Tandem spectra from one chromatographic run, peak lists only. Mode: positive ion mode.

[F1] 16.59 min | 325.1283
	220.9127 = 1.000
	195.1239 = 0.251
	120.8831 = 0.224
	192.8855 = 0.214
	214.8630 = 0.211
	254.7872 = 0.155
	202.9012 = 0.153
	227.1591 = 0.131
	248.1030 = 0.131
	110.0668 = 0.121
	318.3755 = 0.091
	157.0583 = 0.086
	103.8560 = 0.081
	128.8671 = 0.071

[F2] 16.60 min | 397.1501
	216.9910 = 1.000
	128.9375 = 0.626
	268.8382 = 0.588
	147.0077 = 0.544
	280.8589 = 0.540
	190.9695 = 0.344
	208.9189 = 0.305
	123.0400 = 0.245
	228.8807 = 0.217
	196.1635 = 0.180
	152.8971 = 0.153
	142.0887 = 0.151
	232.8684 = 0.134
	342.8564 = 0.129

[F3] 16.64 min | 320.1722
	100.0474 = 1.000
	131.0871 = 0.247
	256.8246 = 0.167
	202.9093 = 0.160
	136.0640 = 0.145
	102.0638 = 0.094
	112.9450 = 0.074
	112.9048 = 0.067
	183.9713 = 0.053
	100.0922 = 0.050
	125.0744 = 0.047
	203.0061 = 0.047
	296.0997 = 0.042
	309.8998 = 0.042

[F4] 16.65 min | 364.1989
	169.0007 = 1.000
	230.8660 = 0.361
	109.0286 = 0.325
	100.0432 = 0.321
	250.1911 = 0.310
	184.1062 = 0.285
	159.1238 = 0.201
	260.8641 = 0.119
	108.0494 = 0.118
	197.8692 = 0.102
	165.8787 = 0.095
	164.9363 = 0.086
	220.9911 = 0.075
	253.0227 = 0.071

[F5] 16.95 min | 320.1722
	100.0500 = 1.000
	131.0672 = 0.237
	101.0481 = 0.232
	174.9819 = 0.211
	125.0569 = 0.168
	110.9758 = 0.150
	211.1127 = 0.137
	112.1069 = 0.113
	313.9891 = 0.071
	313.9566 = 0.070
	105.0679 = 0.054
	179.0596 = 0.043
	211.1611 = 0.039
	250.8154 = 0.038

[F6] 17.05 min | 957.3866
	483.1791 = 1.000
	497.1967 = 0.494
	484.1859 = 0.252
	498.1981 = 0.171
	485.1811 = 0.097
	499.1912 = 0.072
	399.1030 = 0.027

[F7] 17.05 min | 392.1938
	100.0446 = 1.000
	265.8469 = 0.291
	252.9043 = 0.230
	108.0547 = 0.136
	179.0280 = 0.121
	362.8369 = 0.103
	242.1634 = 0.101
	126.0288 = 0.091
	179.0565 = 0.068
	276.8649 = 0.062
	265.8959 = 0.061
	247.8391 = 0.052
	176.2220 = 0.043
	232.8719 = 0.042

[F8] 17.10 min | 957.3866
	483.1792 = 1.000
	497.1967 = 0.691
	484.1820 = 0.261
	498.1995 = 0.234
	485.1781 = 0.084
	499.2032 = 0.063

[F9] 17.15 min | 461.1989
	283.1206 = 1.000
	284.1245 = 0.218
	311.1519 = 0.147
	312.1575 = 0.146
	299.1159 = 0.124
	255.1221 = 0.124
	254.0812 = 0.119
	282.1098 = 0.065
	285.1336 = 0.061
	313.1651 = 0.055
	256.1123 = 0.038
	296.1286 = 0.038
	166.1004 = 0.038
	377.1268 = 0.033

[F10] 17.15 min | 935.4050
	475.2139 = 1.000
	461.1975 = 0.644
	476.2167 = 0.305
	462.2003 = 0.192
	477.2138 = 0.101
	100.1004 = 0.051
	463.2030 = 0.051
	313.1615 = 0.022
	312.1625 = 0.021

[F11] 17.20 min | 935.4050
	475.2139 = 1.000
	461.1987 = 0.630
	476.2152 = 0.352
	462.2001 = 0.177
	477.2151 = 0.083
	100.1010 = 0.063
	463.2004 = 0.054
	311.1535 = 0.020

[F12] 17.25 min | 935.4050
	475.2137 = 1.000
	461.1983 = 0.605
	476.2161 = 0.245
	462.2019 = 0.165
	477.2119 = 0.081
	463.2013 = 0.052
	100.0986 = 0.028
	311.1520 = 0.022

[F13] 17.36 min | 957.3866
	483.1806 = 1.000
	497.1959 = 0.582
	484.1852 = 0.326
	498.1971 = 0.175
	485.1772 = 0.080
	499.1944 = 0.055
	501.2208 = 0.022

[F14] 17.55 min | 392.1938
	100.0527 = 1.000
	158.0623 = 0.663
	109.0564 = 0.477
	176.0046 = 0.362
	227.8698 = 0.305
	301.8035 = 0.294
	191.0712 = 0.253
	160.8935 = 0.224
	122.0648 = 0.223
	161.9131 = 0.145
	216.8700 = 0.142
	278.8729 = 0.134
	225.1528 = 0.122
	217.1852 = 0.114

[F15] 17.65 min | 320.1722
	100.0508 = 1.000
	202.9059 = 0.528
	240.8232 = 0.353
	174.8648 = 0.280
	140.9455 = 0.197
	156.8889 = 0.173
	171.0749 = 0.148
	182.9049 = 0.139
	166.8291 = 0.125
	172.9696 = 0.123
	123.0018 = 0.123
	140.9984 = 0.092
	262.8790 = 0.082
	170.0750 = 0.074

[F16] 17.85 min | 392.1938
	100.0502 = 1.000
	136.0594 = 0.550
	165.0580 = 0.542
	232.8676 = 0.289
	212.8898 = 0.231
	126.0644 = 0.166
	203.9764 = 0.152
	118.9111 = 0.151
	103.9586 = 0.124
	186.9212 = 0.124
	231.1099 = 0.114
	232.9232 = 0.114
	256.0895 = 0.108
	126.1010 = 0.076

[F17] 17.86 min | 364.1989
	176.9470 = 1.000
	141.1003 = 0.810
	232.8718 = 0.396
	101.0496 = 0.390
	137.9385 = 0.358
	120.9564 = 0.264
	237.9509 = 0.222
	183.9946 = 0.209
	229.0434 = 0.208
	152.9763 = 0.148
	119.0872 = 0.113
	237.9986 = 0.070
	182.9109 = 0.070
	153.0542 = 0.069

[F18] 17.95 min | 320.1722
	100.0481 = 1.000
	101.0460 = 0.578
	152.8960 = 0.488
	112.9667 = 0.418
	111.0471 = 0.261
	184.8953 = 0.242
	111.1327 = 0.207
	105.0738 = 0.185
	202.9163 = 0.174
	209.8945 = 0.122
	160.9746 = 0.108
	220.9243 = 0.104
	165.0636 = 0.090
	218.8757 = 0.076

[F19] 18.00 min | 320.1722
	100.0468 = 1.000
	125.0542 = 0.387
	177.0215 = 0.386
	143.0842 = 0.358
	113.0562 = 0.295
	202.9145 = 0.245
	162.9036 = 0.230
	196.9840 = 0.203
	160.9580 = 0.169
	220.9124 = 0.155
	128.0679 = 0.110
	123.0839 = 0.108
	100.0159 = 0.104
	107.9572 = 0.101

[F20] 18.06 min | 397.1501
	150.0909 = 1.000
	159.0603 = 0.606
	232.8751 = 0.444
	123.0744 = 0.404
	373.7921 = 0.307
	214.8536 = 0.202
	302.8680 = 0.163
	150.1517 = 0.135
	200.9076 = 0.135
	369.4109 = 0.125
	326.1522 = 0.115
	375.8644 = 0.106
	366.8542 = 0.106
	112.0916 = 0.086

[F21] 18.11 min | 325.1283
	115.0650 = 1.000
	220.8769 = 0.798
	140.0785 = 0.495
	159.9126 = 0.375
	173.0593 = 0.274
	143.0138 = 0.265
	194.0674 = 0.222
	136.9239 = 0.205
	153.8898 = 0.138
	202.9286 = 0.115
	107.9576 = 0.099
	190.9875 = 0.082
	315.1559 = 0.073
	207.2022 = 0.072

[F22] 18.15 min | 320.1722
	202.9070 = 1.000
	100.0501 = 0.943
	200.9118 = 0.470
	182.9052 = 0.421
	125.0600 = 0.234
	242.0098 = 0.171
	122.0593 = 0.170
	191.9005 = 0.163
	191.9301 = 0.116
	201.0423 = 0.076
	116.8975 = 0.068
	200.9927 = 0.065
	175.8023 = 0.064
	203.2342 = 0.064

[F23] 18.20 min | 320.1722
	191.2087 = 1.000
	100.0488 = 0.844
	202.9102 = 0.652
	150.9273 = 0.417
	144.9198 = 0.301
	166.9578 = 0.270
	180.9421 = 0.208
	154.0129 = 0.191
	222.0934 = 0.182
	214.8558 = 0.114
	151.0734 = 0.101
	101.0754 = 0.096
	198.9281 = 0.096
	100.0086 = 0.083

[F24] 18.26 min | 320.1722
	100.0481 = 1.000
	202.9030 = 0.737
	174.8509 = 0.352
	126.9543 = 0.264
	144.9158 = 0.192
	114.9823 = 0.191
	174.8898 = 0.178
	119.0811 = 0.147
	220.9090 = 0.142
	118.0845 = 0.122
	186.9121 = 0.119
	115.9591 = 0.087
	197.0915 = 0.084
	184.9038 = 0.066

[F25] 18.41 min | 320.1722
	100.0471 = 1.000
	129.0645 = 0.350
	202.9094 = 0.300
	184.9037 = 0.254
	123.1154 = 0.182
	150.9608 = 0.169
	112.9612 = 0.154
	147.0420 = 0.148
	138.0343 = 0.125
	182.9102 = 0.085
	188.9308 = 0.071
	101.0810 = 0.045
	191.0845 = 0.040
	182.9568 = 0.040

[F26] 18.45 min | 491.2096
	312.1595 = 1.000
	404.1406 = 0.494
	283.1204 = 0.406
	311.1503 = 0.381
	313.1610 = 0.237
	100.0961 = 0.206
	284.1260 = 0.180
	377.1302 = 0.158
	405.1423 = 0.122
	297.1353 = 0.081
	378.1343 = 0.070
	326.1760 = 0.070
	331.0845 = 0.057
	325.1639 = 0.054

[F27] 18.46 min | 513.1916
	334.1391 = 1.000
	319.1168 = 0.298
	335.1521 = 0.265
	392.1705 = 0.176
	333.1306 = 0.109
	320.1180 = 0.070
	442.1537 = 0.062
	426.1183 = 0.054
	393.1772 = 0.052
	336.1388 = 0.050
	383.1214 = 0.049
	123.0533 = 0.044
	321.1183 = 0.043
	400.1037 = 0.042

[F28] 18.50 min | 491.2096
	312.1590 = 1.000
	404.1410 = 0.517
	283.1203 = 0.456
	311.1512 = 0.338
	100.0953 = 0.242
	377.1294 = 0.217
	313.1617 = 0.210
	284.1256 = 0.199
	405.1420 = 0.159
	297.1356 = 0.073
	326.1731 = 0.063
	406.1357 = 0.063
	331.0879 = 0.058
	378.1322 = 0.055

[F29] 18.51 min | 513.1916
	334.1417 = 1.000
	335.1422 = 0.365
	319.1181 = 0.360
	348.1590 = 0.115
	392.1730 = 0.088
	123.0531 = 0.074
	427.1229 = 0.068
	320.1150 = 0.066
	336.1549 = 0.059
	345.1315 = 0.051
	426.1261 = 0.049
	333.1357 = 0.044
	382.1046 = 0.043
	354.0893 = 0.041

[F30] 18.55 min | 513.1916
	334.1425 = 1.000
	319.1187 = 0.411
	335.1460 = 0.320
	392.1725 = 0.228
	320.1189 = 0.144
	333.1371 = 0.120
	348.1544 = 0.115
	336.1479 = 0.101
	277.0906 = 0.092
	426.1077 = 0.080
	383.1161 = 0.055
	435.9793 = 0.049
	399.1150 = 0.048
	349.1621 = 0.046

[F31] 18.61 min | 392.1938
	100.0480 = 1.000
	200.9893 = 0.590
	123.0770 = 0.390
	137.0152 = 0.157
	100.1112 = 0.137
	262.8523 = 0.133
	103.0551 = 0.122
	241.1145 = 0.116
	209.0717 = 0.114
	101.0514 = 0.109
	149.0678 = 0.100
	162.0057 = 0.097
	387.3036 = 0.081
	283.1082 = 0.076

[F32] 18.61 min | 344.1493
	166.0994 = 1.000
	259.1193 = 0.950
	299.1168 = 0.868
	300.1129 = 0.733
	136.0517 = 0.720
	215.0514 = 0.664
	160.0618 = 0.636
	159.0155 = 0.620
	202.0882 = 0.574
	241.1083 = 0.568
	242.0892 = 0.559
	199.0727 = 0.526
	231.0705 = 0.465
	162.0661 = 0.461

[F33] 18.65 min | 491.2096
	312.1595 = 1.000
	404.1401 = 0.470
	283.1209 = 0.411
	311.1513 = 0.378
	313.1620 = 0.222
	377.1300 = 0.190
	284.1260 = 0.183
	100.0956 = 0.162
	405.1416 = 0.102
	297.1365 = 0.072
	326.1733 = 0.058
	331.0872 = 0.057
	325.1658 = 0.056
	406.1426 = 0.050

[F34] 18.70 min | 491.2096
	312.1592 = 1.000
	404.1395 = 0.499
	283.1198 = 0.451
	311.1521 = 0.361
	100.0959 = 0.221
	313.1612 = 0.211
	377.1285 = 0.186
	284.1261 = 0.161
	405.1430 = 0.130
	297.1333 = 0.084
	331.0856 = 0.073
	326.1740 = 0.064
	325.1676 = 0.054
	378.1314 = 0.052

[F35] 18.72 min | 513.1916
	334.1419 = 1.000
	319.1173 = 0.273
	335.1456 = 0.248
	348.1534 = 0.100
	320.1199 = 0.094
	392.1708 = 0.081
	336.1506 = 0.062
	123.0506 = 0.048
	333.1319 = 0.047
	399.0985 = 0.038
	107.0227 = 0.032
	393.1744 = 0.032
	426.1175 = 0.026
	417.1991 = 0.025

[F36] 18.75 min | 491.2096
	312.1596 = 1.000
	404.1414 = 0.471
	283.1211 = 0.445
	311.1526 = 0.351
	313.1628 = 0.208
	377.1298 = 0.177
	100.0968 = 0.169
	284.1263 = 0.162
	405.1440 = 0.124
	326.1763 = 0.072
	297.1355 = 0.068
	325.1682 = 0.056
	331.0873 = 0.055
	378.1339 = 0.045

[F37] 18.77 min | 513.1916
	334.1413 = 1.000
	319.1189 = 0.475
	335.1437 = 0.272
	392.1687 = 0.160
	320.1201 = 0.145
	333.1329 = 0.078
	123.0528 = 0.067
	399.1075 = 0.055
	336.1487 = 0.054
	426.1161 = 0.050
	100.0448 = 0.049
	348.1582 = 0.046
	383.1260 = 0.037
	393.1733 = 0.033

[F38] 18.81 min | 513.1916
	334.1403 = 1.000
	319.1200 = 0.308
	335.1470 = 0.235
	392.1736 = 0.148
	426.1237 = 0.080
	123.0513 = 0.063
	399.1184 = 0.053
	320.1291 = 0.050
	336.1448 = 0.048
	360.1431 = 0.043
	348.1489 = 0.040
	383.1133 = 0.032
	199.1416 = 0.029
	499.1664 = 0.025

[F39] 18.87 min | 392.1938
	216.8878 = 1.000
	232.8691 = 0.571
	119.0866 = 0.285
	174.8801 = 0.254
	165.0738 = 0.179
	118.0851 = 0.156
	107.0851 = 0.141
	118.9827 = 0.137
	165.1028 = 0.122
	136.0679 = 0.094
	216.9562 = 0.085
	216.9815 = 0.066
	346.1075 = 0.063
	384.0210 = 0.057

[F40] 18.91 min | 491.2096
	312.1593 = 1.000
	404.1417 = 0.505
	283.1210 = 0.450
	311.1514 = 0.366
	313.1618 = 0.234
	100.0964 = 0.195
	284.1252 = 0.186
	377.1296 = 0.168
	405.1450 = 0.139
	297.1363 = 0.105
	326.1735 = 0.075
	331.0916 = 0.063
	378.1325 = 0.063
	325.1654 = 0.058

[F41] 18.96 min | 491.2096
	312.1597 = 1.000
	404.1407 = 0.468
	283.1201 = 0.398
	311.1523 = 0.333
	313.1613 = 0.208
	377.1304 = 0.181
	100.0961 = 0.171
	284.1278 = 0.159
	405.1441 = 0.120
	326.1786 = 0.100
	297.1369 = 0.070
	325.1680 = 0.060
	331.0887 = 0.055
	282.1151 = 0.048

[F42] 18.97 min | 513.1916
	334.1426 = 1.000
	335.1490 = 0.665
	319.1150 = 0.461
	399.1131 = 0.134
	333.1330 = 0.102
	336.1525 = 0.098
	145.1019 = 0.092
	289.0727 = 0.090
	392.1790 = 0.086
	348.1582 = 0.086
	320.1203 = 0.077
	199.1501 = 0.063
	238.1461 = 0.061
	317.2380 = 0.059

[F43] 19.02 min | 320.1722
	100.0493 = 1.000
	101.0555 = 0.654
	161.0912 = 0.568
	171.0599 = 0.444
	129.0261 = 0.255
	182.9301 = 0.234
	126.9897 = 0.203
	122.9470 = 0.188
	202.9099 = 0.180
	250.9444 = 0.137
	203.1366 = 0.105
	220.9104 = 0.099
	140.9537 = 0.093
	198.9293 = 0.093

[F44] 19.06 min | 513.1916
	334.1410 = 1.000
	316.3032 = 0.960
	335.1574 = 0.375
	319.1185 = 0.290
	304.0882 = 0.237
	348.1624 = 0.222
	403.1483 = 0.196
	123.0534 = 0.176
	199.1455 = 0.174
	129.1150 = 0.154
	102.0552 = 0.151
	273.1655 = 0.149
	211.0655 = 0.141
	184.1155 = 0.135

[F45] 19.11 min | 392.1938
	100.0464 = 1.000
	120.0507 = 0.270
	131.0457 = 0.236
	205.0939 = 0.220
	137.0909 = 0.215
	249.1238 = 0.107
	386.9644 = 0.087
	384.2903 = 0.047
	212.8782 = 0.047
	305.3817 = 0.043
	111.0392 = 0.042
	126.0495 = 0.042
	146.8368 = 0.041
	255.8357 = 0.041

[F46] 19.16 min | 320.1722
	100.0494 = 1.000
	250.0970 = 0.404
	202.9054 = 0.347
	214.8662 = 0.333
	198.9262 = 0.318
	122.9620 = 0.300
	220.9291 = 0.281
	107.0808 = 0.263
	160.9792 = 0.232
	101.0489 = 0.184
	195.9983 = 0.137
	198.8723 = 0.133
	130.0659 = 0.100
	125.9858 = 0.068

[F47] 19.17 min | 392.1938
	136.0620 = 1.000
	100.0501 = 0.581
	292.8546 = 0.376
	249.1527 = 0.340
	178.0829 = 0.187
	292.8921 = 0.169
	282.8616 = 0.161
	249.2099 = 0.154
	340.8373 = 0.154
	145.1063 = 0.130
	125.0627 = 0.111
	357.3965 = 0.111
	100.1398 = 0.087
	134.9018 = 0.075

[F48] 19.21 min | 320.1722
	100.0484 = 1.000
	202.9081 = 0.262
	114.9224 = 0.214
	132.9676 = 0.181
	125.0596 = 0.180
	106.0221 = 0.152
	142.9476 = 0.129
	220.9109 = 0.111
	222.1058 = 0.103
	186.9071 = 0.103
	152.8728 = 0.099
	196.8733 = 0.093
	100.0995 = 0.089
	240.8645 = 0.088

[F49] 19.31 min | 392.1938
	100.0468 = 1.000
	145.0277 = 0.521
	277.1404 = 0.412
	153.9723 = 0.318
	132.9951 = 0.316
	135.0089 = 0.314
	306.8687 = 0.284
	356.7968 = 0.281
	274.8398 = 0.256
	184.9225 = 0.238
	184.8918 = 0.208
	120.0556 = 0.162
	266.9261 = 0.145
	230.9804 = 0.132

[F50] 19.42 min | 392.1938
	157.8915 = 1.000
	100.0477 = 0.744
	226.8327 = 0.531
	248.8671 = 0.486
	203.0634 = 0.427
	264.8675 = 0.347
	250.2704 = 0.236
	294.8553 = 0.147
	192.9494 = 0.103
	245.0021 = 0.081
	243.1015 = 0.078
	109.9169 = 0.073
	201.1431 = 0.073
	340.8506 = 0.072

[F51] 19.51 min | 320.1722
	100.0493 = 1.000
	202.9028 = 0.451
	140.9543 = 0.187
	168.9921 = 0.142
	121.1019 = 0.120
	258.1789 = 0.104
	197.8583 = 0.088
	217.0445 = 0.087
	188.9068 = 0.064
	101.0518 = 0.063
	189.9024 = 0.059
	136.9388 = 0.058
	130.8764 = 0.057
	214.8596 = 0.054

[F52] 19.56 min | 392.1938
	100.0475 = 1.000
	154.0630 = 0.289
	101.0499 = 0.247
	165.0500 = 0.238
	260.8907 = 0.232
	112.9913 = 0.173
	308.0618 = 0.127
	156.8959 = 0.126
	278.8424 = 0.126
	355.2885 = 0.106
	167.0440 = 0.091
	118.9158 = 0.076
	208.8060 = 0.070
	113.0552 = 0.061

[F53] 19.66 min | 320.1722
	100.0465 = 1.000
	103.9575 = 0.408
	123.0842 = 0.329
	228.8693 = 0.310
	110.9774 = 0.283
	184.8910 = 0.224
	166.0065 = 0.217
	202.9066 = 0.117
	184.9366 = 0.068
	161.1399 = 0.065
	104.0149 = 0.060
	104.0426 = 0.060
	123.1420 = 0.059
	224.8611 = 0.058

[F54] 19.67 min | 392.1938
	100.0475 = 1.000
	121.0313 = 0.316
	123.0803 = 0.235
	131.0512 = 0.204
	312.0605 = 0.182
	232.8650 = 0.168
	214.8545 = 0.144
	116.9775 = 0.093
	334.7876 = 0.065
	101.9581 = 0.062
	164.1624 = 0.060
	225.7644 = 0.053
	314.0966 = 0.053
	273.8489 = 0.052

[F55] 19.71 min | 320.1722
	100.0479 = 1.000
	132.9619 = 0.548
	144.9171 = 0.325
	173.9073 = 0.311
	202.9163 = 0.268
	101.0466 = 0.260
	239.1130 = 0.227
	174.0928 = 0.199
	122.9523 = 0.174
	127.0514 = 0.146
	175.0072 = 0.139
	118.0909 = 0.107
	242.8504 = 0.103
	141.9004 = 0.075

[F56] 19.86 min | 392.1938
	147.0444 = 1.000
	101.0481 = 0.638
	100.0473 = 0.482
	288.8496 = 0.472
	289.8705 = 0.185
	174.8785 = 0.093
	164.1234 = 0.083
	353.8019 = 0.076
	101.1391 = 0.066
	303.1669 = 0.066
	274.0590 = 0.065
	233.2121 = 0.065
	147.1908 = 0.065
	269.7266 = 0.058

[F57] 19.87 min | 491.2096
	312.1604 = 1.000
	181.0802 = 0.478
	404.1351 = 0.363
	377.1211 = 0.342
	255.1052 = 0.322
	137.0525 = 0.268
	348.1086 = 0.240
	411.2449 = 0.230
	179.0581 = 0.207
	223.0762 = 0.194
	299.1200 = 0.188
	376.1119 = 0.175
	295.8347 = 0.157
	214.9353 = 0.118

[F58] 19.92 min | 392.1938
	100.0487 = 1.000
	228.8878 = 0.639
	294.8513 = 0.506
	260.8922 = 0.448
	136.0684 = 0.258
	219.2303 = 0.227
	215.8564 = 0.195
	109.0304 = 0.178
	117.0727 = 0.157
	210.8362 = 0.145
	100.0891 = 0.135
	225.7801 = 0.114
	113.0667 = 0.103
	259.8874 = 0.103

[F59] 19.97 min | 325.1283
	220.9935 = 1.000
	184.8917 = 0.407
	202.9111 = 0.221
	141.0675 = 0.182
	110.9731 = 0.154
	221.1686 = 0.091
	221.0842 = 0.081
	194.8764 = 0.080
	213.1332 = 0.069
	128.8630 = 0.062
	204.9221 = 0.056
	113.9732 = 0.054
	172.8562 = 0.049
	274.3339 = 0.023

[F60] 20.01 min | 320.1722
	100.0488 = 1.000
	106.0657 = 0.340
	202.9062 = 0.294
	158.9283 = 0.234
	171.0692 = 0.191
	125.0638 = 0.180
	213.8909 = 0.155
	102.9798 = 0.126
	266.1501 = 0.126
	140.9532 = 0.120
	136.8973 = 0.113
	193.0442 = 0.079
	157.9482 = 0.069
	101.0578 = 0.057

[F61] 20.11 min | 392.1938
	100.0474 = 1.000
	259.0624 = 0.352
	136.0665 = 0.256
	286.7804 = 0.253
	184.0789 = 0.196
	220.9234 = 0.138
	301.1177 = 0.134
	214.8582 = 0.105
	160.0659 = 0.094
	231.0602 = 0.067
	274.8391 = 0.056
	203.9211 = 0.055
	160.8784 = 0.054
	296.7230 = 0.048

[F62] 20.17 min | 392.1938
	100.0482 = 1.000
	101.0496 = 0.555
	240.7992 = 0.481
	136.0633 = 0.440
	245.0747 = 0.434
	209.1093 = 0.407
	109.1022 = 0.375
	182.9274 = 0.329
	185.1288 = 0.323
	113.0587 = 0.165
	274.8476 = 0.132
	162.8961 = 0.090
	253.8456 = 0.088
	386.8069 = 0.078

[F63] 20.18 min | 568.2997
	100.0486 = 1.000
	107.0458 = 0.438
	210.8615 = 0.296
	303.1402 = 0.208
	307.9221 = 0.156
	469.2919 = 0.147
	530.3168 = 0.120
	387.1452 = 0.106
	325.1049 = 0.095
	379.1679 = 0.084
	280.1847 = 0.064
	427.8294 = 0.052
	168.1040 = 0.045
	555.0914 = 0.042

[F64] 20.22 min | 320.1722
	100.0492 = 1.000
	101.0468 = 0.258
	165.0643 = 0.192
	125.0611 = 0.157
	142.8987 = 0.142
	110.9680 = 0.138
	217.1255 = 0.136
	183.9189 = 0.109
	214.8204 = 0.095
	188.9371 = 0.089
	112.9743 = 0.089
	202.9054 = 0.070
	111.0005 = 0.061
	202.9653 = 0.061

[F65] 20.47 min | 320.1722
	202.9111 = 1.000
	159.8957 = 0.615
	212.8465 = 0.596
	100.0440 = 0.519
	181.0022 = 0.445
	128.8694 = 0.331
	133.1077 = 0.284
	103.0557 = 0.243
	171.1129 = 0.207
	182.9665 = 0.158
	125.0647 = 0.150
	101.8947 = 0.109
	220.9177 = 0.077
	192.7955 = 0.076

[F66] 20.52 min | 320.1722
	100.0492 = 1.000
	202.9064 = 0.469
	198.9300 = 0.453
	142.8793 = 0.366
	141.0567 = 0.321
	199.0450 = 0.319
	147.9571 = 0.241
	176.8863 = 0.181
	101.0562 = 0.151
	125.0546 = 0.129
	101.0154 = 0.117
	239.7257 = 0.112
	171.1273 = 0.104
	184.8950 = 0.100

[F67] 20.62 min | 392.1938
	284.1297 = 1.000
	255.1239 = 0.841
	256.1201 = 0.679
	100.0480 = 0.621
	299.1131 = 0.420
	150.0267 = 0.275
	227.1284 = 0.249
	166.1004 = 0.228
	239.0543 = 0.225
	188.1294 = 0.210
	336.0721 = 0.200
	269.1007 = 0.198
	128.9786 = 0.181
	281.1092 = 0.167

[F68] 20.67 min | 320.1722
	100.0496 = 1.000
	202.9103 = 0.288
	101.0478 = 0.260
	220.9262 = 0.179
	166.9343 = 0.170
	125.0622 = 0.146
	140.0569 = 0.114
	247.1461 = 0.081
	186.9276 = 0.077
	188.9118 = 0.070
	186.9600 = 0.064
	112.8950 = 0.059
	183.9262 = 0.044
	200.7872 = 0.023

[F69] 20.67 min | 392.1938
	256.0945 = 1.000
	299.1219 = 0.718
	166.0926 = 0.593
	283.1150 = 0.514
	255.1299 = 0.429
	107.0919 = 0.279
	269.0968 = 0.237
	285.1488 = 0.236
	321.8978 = 0.198
	227.1025 = 0.194
	102.0523 = 0.181
	335.1827 = 0.177
	257.0934 = 0.167
	270.1046 = 0.160

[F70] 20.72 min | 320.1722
	100.0486 = 1.000
	123.0802 = 0.591
	184.8978 = 0.364
	141.0961 = 0.272
	215.8705 = 0.237
	113.9579 = 0.153
	150.8371 = 0.111
	100.0977 = 0.104
	280.1481 = 0.059
	100.1302 = 0.054
	141.1391 = 0.054
	290.1524 = 0.052
	186.9506 = 0.051
	305.8441 = 0.051

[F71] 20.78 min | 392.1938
	100.0489 = 1.000
	299.1166 = 0.825
	158.0721 = 0.641
	254.0870 = 0.628
	283.1247 = 0.447
	284.1228 = 0.434
	166.0994 = 0.427
	225.0800 = 0.409
	136.0482 = 0.351
	269.1065 = 0.350
	256.0952 = 0.349
	256.1290 = 0.336
	196.0796 = 0.319
	335.0671 = 0.277

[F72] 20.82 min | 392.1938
	364.0914 = 1.000
	299.1236 = 0.824
	256.1083 = 0.818
	166.0974 = 0.750
	228.0791 = 0.708
	283.1064 = 0.677
	136.0557 = 0.630
	269.1046 = 0.544
	284.1225 = 0.482
	311.1152 = 0.459
	335.0649 = 0.409
	300.1310 = 0.383
	255.1250 = 0.365
	255.0808 = 0.360

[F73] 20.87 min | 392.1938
	255.1246 = 1.000
	101.0190 = 0.988
	284.1200 = 0.704
	299.1136 = 0.678
	225.0748 = 0.638
	166.0938 = 0.617
	283.1145 = 0.515
	101.0624 = 0.494
	135.0092 = 0.422
	348.8818 = 0.350
	136.0846 = 0.333
	241.0760 = 0.318
	100.0476 = 0.258
	227.0925 = 0.249

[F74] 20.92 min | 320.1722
	100.0463 = 1.000
	152.9112 = 0.562
	200.9253 = 0.196
	186.9106 = 0.134
	100.0769 = 0.134
	146.0498 = 0.112
	305.1157 = 0.097
	314.0183 = 0.097
	157.0037 = 0.090
	142.9456 = 0.075
	202.9042 = 0.062
	142.9797 = 0.060
	248.7233 = 0.055
	158.9263 = 0.054

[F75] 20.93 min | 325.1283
	202.9001 = 1.000
	110.0589 = 0.650
	125.0904 = 0.311
	222.9293 = 0.253
	239.0690 = 0.220
	178.9599 = 0.195
	185.1351 = 0.165
	178.8900 = 0.127
	140.9514 = 0.126
	162.9337 = 0.120
	264.8899 = 0.118
	120.0957 = 0.099
	164.8787 = 0.095
	220.9124 = 0.070

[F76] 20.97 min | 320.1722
	100.0463 = 1.000
	139.0366 = 0.590
	112.9578 = 0.585
	220.9148 = 0.564
	202.9073 = 0.474
	116.9665 = 0.323
	172.8608 = 0.285
	129.0133 = 0.229
	222.8779 = 0.220
	110.9711 = 0.166
	125.0635 = 0.144
	252.8981 = 0.122
	130.9651 = 0.094
	130.9402 = 0.074

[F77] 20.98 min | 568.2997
	100.0477 = 1.000
	305.1596 = 0.279
	229.0824 = 0.193
	212.9118 = 0.157
	297.9626 = 0.153
	140.0651 = 0.135
	185.0992 = 0.105
	391.2133 = 0.098
	383.1456 = 0.097
	319.8021 = 0.089
	229.1477 = 0.079
	171.0769 = 0.079
	100.0877 = 0.071
	298.3213 = 0.071

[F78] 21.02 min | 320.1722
	100.0477 = 1.000
	202.9124 = 0.978
	131.0800 = 0.423
	142.9107 = 0.338
	157.0257 = 0.237
	242.8896 = 0.200
	200.9180 = 0.195
	166.9278 = 0.182
	220.9051 = 0.172
	169.8879 = 0.170
	100.0931 = 0.132
	116.9924 = 0.127
	100.9744 = 0.102
	128.0690 = 0.076

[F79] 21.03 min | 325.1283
	191.0829 = 1.000
	280.0996 = 0.425
	186.9178 = 0.363
	140.0667 = 0.355
	116.9800 = 0.337
	132.9069 = 0.321
	123.0843 = 0.286
	220.8801 = 0.246
	176.9485 = 0.245
	202.9061 = 0.226
	129.0097 = 0.223
	161.0872 = 0.161
	184.9111 = 0.118
	128.8639 = 0.117

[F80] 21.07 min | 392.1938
	100.0463 = 1.000
	282.0998 = 0.439
	256.0959 = 0.301
	211.0410 = 0.293
	254.9560 = 0.237
	232.8695 = 0.227
	204.0993 = 0.225
	112.9895 = 0.219
	243.1097 = 0.192
	300.1076 = 0.188
	136.0342 = 0.157
	141.0290 = 0.137
	357.9074 = 0.110
	299.1324 = 0.098

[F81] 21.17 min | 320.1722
	100.0476 = 1.000
	198.9315 = 0.470
	101.0609 = 0.457
	138.9619 = 0.219
	140.9511 = 0.177
	214.8558 = 0.167
	200.9329 = 0.137
	115.0275 = 0.130
	204.0645 = 0.126
	202.9085 = 0.116
	120.9728 = 0.115
	140.9877 = 0.083
	214.9026 = 0.054
	220.9458 = 0.048

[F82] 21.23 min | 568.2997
	100.0478 = 1.000
	133.0823 = 0.735
	139.0683 = 0.507
	296.1477 = 0.477
	184.0779 = 0.428
	104.1043 = 0.427
	307.1490 = 0.381
	153.0512 = 0.362
	115.0326 = 0.303
	102.9244 = 0.197
	229.0874 = 0.156
	307.2038 = 0.134
	418.7172 = 0.118
	566.7917 = 0.117

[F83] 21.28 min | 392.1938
	100.0467 = 1.000
	200.8873 = 0.263
	365.1996 = 0.225
	136.0628 = 0.183
	212.8372 = 0.163
	120.9151 = 0.150
	222.0739 = 0.140
	175.0728 = 0.091
	184.9894 = 0.082
	121.0699 = 0.079
	268.1070 = 0.061
	299.1026 = 0.057
	244.8138 = 0.056
	240.8508 = 0.044

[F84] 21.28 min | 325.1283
	152.9016 = 1.000
	109.0655 = 0.700
	124.9582 = 0.553
	220.9104 = 0.512
	202.9050 = 0.416
	123.0238 = 0.399
	220.8806 = 0.396
	162.1243 = 0.383
	160.9691 = 0.312
	188.9198 = 0.291
	118.8908 = 0.278
	246.8769 = 0.248
	178.8774 = 0.234
	105.0382 = 0.233

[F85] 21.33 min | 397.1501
	177.0463 = 1.000
	191.0689 = 0.830
	264.0897 = 0.710
	175.0388 = 0.608
	176.1056 = 0.531
	282.8759 = 0.405
	174.0747 = 0.331
	120.0992 = 0.325
	232.9007 = 0.287
	131.0787 = 0.223
	173.8887 = 0.223
	143.0875 = 0.182
	262.9161 = 0.162
	264.1701 = 0.147

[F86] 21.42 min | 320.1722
	100.0502 = 1.000
	202.9097 = 0.867
	101.0472 = 0.521
	189.0457 = 0.484
	232.8705 = 0.316
	184.8895 = 0.307
	202.9509 = 0.277
	125.0609 = 0.271
	139.0767 = 0.242
	144.9143 = 0.130
	100.1276 = 0.126
	161.8627 = 0.115
	101.1045 = 0.075
	203.0871 = 0.067

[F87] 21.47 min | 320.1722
	100.0478 = 1.000
	125.0552 = 0.573
	165.0962 = 0.524
	118.0665 = 0.333
	184.9229 = 0.228
	105.9512 = 0.193
	101.0502 = 0.156
	157.0999 = 0.155
	228.8783 = 0.149
	294.1704 = 0.114
	130.9316 = 0.112
	100.0940 = 0.087
	123.0779 = 0.072
	129.9883 = 0.069

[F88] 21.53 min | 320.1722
	125.0593 = 1.000
	100.0486 = 0.528
	110.9695 = 0.528
	101.0458 = 0.398
	121.0669 = 0.366
	140.9518 = 0.274
	114.9793 = 0.264
	198.9265 = 0.227
	202.9067 = 0.225
	200.8749 = 0.174
	126.0172 = 0.132
	256.8246 = 0.122
	164.1560 = 0.094
	204.8946 = 0.083

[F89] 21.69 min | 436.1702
	283.1198 = 1.000
	255.1261 = 0.560
	254.0775 = 0.420
	365.0898 = 0.228
	366.1006 = 0.196
	166.0942 = 0.192
	215.0342 = 0.155
	239.0865 = 0.127
	256.1214 = 0.121
	119.0624 = 0.115
	186.0640 = 0.110
	284.1139 = 0.100
	201.0546 = 0.099
	283.7527 = 0.095

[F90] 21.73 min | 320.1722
	100.0480 = 1.000
	152.9017 = 0.412
	184.9191 = 0.241
	149.0154 = 0.146
	261.1419 = 0.101
	128.9419 = 0.091
	122.9833 = 0.087
	185.9174 = 0.074
	106.8478 = 0.072
	132.9666 = 0.059
	220.9378 = 0.059
	184.9657 = 0.052
	294.9507 = 0.045
	304.9753 = 0.039

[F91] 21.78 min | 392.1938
	123.0453 = 1.000
	100.0489 = 0.807
	172.1049 = 0.257
	305.1244 = 0.230
	323.7914 = 0.214
	278.1332 = 0.182
	159.1139 = 0.176
	274.8271 = 0.142
	218.9513 = 0.115
	130.8241 = 0.062
	158.1203 = 0.058
	102.9721 = 0.053
	212.0605 = 0.053
	274.8730 = 0.046

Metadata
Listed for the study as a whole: mouse, rat, dog, Homo sapiens
MS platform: 6530 QTOF
Sample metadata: time: 4 hours; material: liver microsomes
Data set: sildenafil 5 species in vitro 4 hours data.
